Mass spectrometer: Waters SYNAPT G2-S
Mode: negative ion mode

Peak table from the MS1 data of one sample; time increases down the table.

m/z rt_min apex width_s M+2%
327.182 11.79 1.0e3 13 -
264.935 11.81 4.0e2 18 -
165.999 11.81 3.2e2 18 -
383.228 11.81 3.1e2 9 -
571.293 11.81 2.9e2 11 -
449.221 11.81 2.8e2 11 -
695.549 11.83 4.0e2 13 -
400.910 11.83 3.1e2 12 -
259.996 11.85 3.2e2 58 -
180.972 11.86 3.6e2 25 -
793.402 11.86 3.0e2 28 -
410.159 11.88 2.6e2 8 -
440.964 11.90 3.6e2 11 -
776.504 11.90 2.9e2 11 -
313.113 11.90 2.6e2 7 -
425.259 11.96 1.7e3 11 -
351.222 11.96 9.1e2 13 -
213.976 11.96 6.6e2 11 -
349.206 11.96 6.5e2 14 -
397.227 11.96 4.5e2 15 -
454.955 11.96 3.8e2 16 -
157.011 11.96 3.3e2 14 -
379.163 11.96 2.5e2 12 -
307.198 11.98 2.8e2 5 -
186.930 11.98 2.8e2 6 -
321.211 11.99 3.2e3 14 10
310.178 11.99 2.8e2 4 -
337.037 12.01 3.6e2 13 -
681.532 12.03 3.4e2 5 -
236.961 12.05 2.9e2 50 -
327.127 12.06 7.8e2 36 -
335.023 12.06 2.4e2 38 -
367.159 12.08 4.3e2 25 -
469.286 12.11 7.6e2 13 -
599.324 12.13 3.1e2 9 -
337.042 12.16 4.3e2 9 -
640.630 12.16 3.8e2 8 -
357.159 12.16 3.3e2 24 -
136.892 12.18 4.1e2 20 -
297.156 12.18 3.1e2 15 -
571.289 12.18 3.0e2 29 -
377.247 12.18 2.6e2 22 -
335.226 12.19 5.8e2 38 -
382.177 12.19 3.2e2 11 -
531.063 12.19 3.0e2 7 -
567.022 12.21 5.4e2 8 -
180.973 12.21 5.0e2 14 -
409.234 12.21 3.4e2 11 -
255.233 12.21 2.8e2 12 -
186.930 12.21 2.7e2 14 -
395.248 12.23 7.8e2 12 -
209.079 12.23 4.1e2 13 -
312.172 12.23 3.0e2 12 -
187.097 12.25 4.6e2 15 -
513.312 12.25 4.2e2 9 -
342.145 12.26 2.5e2 33 -
206.986 12.29 7.9e2 24 -
208.495 12.29 4.8e2 6 -
531.069 12.29 3.7e2 24 -
425.365 12.29 3.0e2 5 -
551.053 12.31 6.7e2 10 -
423.982 12.31 4.1e2 9 -
353.034 12.33 6.6e2 13 -
268.038 12.33 2.6e2 21 -
351.019 12.33 2.4e2 34 -
833.527 12.34 4.5e2 12 -
433.231 12.34 2.7e2 7 -
218.988 12.34 2.5e2 21 -
341.203 12.36 3.1e2 15 -
407.189 12.38 5.0e2 17 -
264.934 12.38 4.8e2 11 -
323.041 12.38 2.5e2 27 -
230.997 12.39 2.5e2 55 -
129.976 12.41 4.9e2 58 -
335.021 12.41 3.6e2 9 -
365.237 12.43 6.7e2 17 -
332.923 12.43 3.9e2 33 -
193.087 12.45 5.6e2 31 -
157.012 12.45 4.3e2 46 -
834.527 12.45 4.2e2 18 -
201.496 12.47 3.4e2 24 -
153.019 12.47 2.8e2 10 -
214.971 12.47 2.6e2 13 -
425.365 12.49 1.3e3 6 -
439.278 12.49 6.1e2 11 -
327.130 12.49 5.7e2 12 -
440.951 12.49 5.0e2 3 -
525.291 12.49 4.5e2 3 -
424.981 12.49 3.7e2 34 -
273.078 12.49 2.7e2 39 -
222.982 12.51 2.8e2 24 -
833.520 12.53 6.0e2 42 -
259.996 12.53 4.0e2 14 -
214.983 12.56 4.1e2 33 -
208.990 12.56 3.7e2 6 -
424.977 12.56 2.6e2 10 -
348.896 12.58 2.5e2 43 -
146.967 12.61 3.0e2 9 -
483.302 12.61 2.4e2 18 -
452.937 12.63 4.5e2 23 -
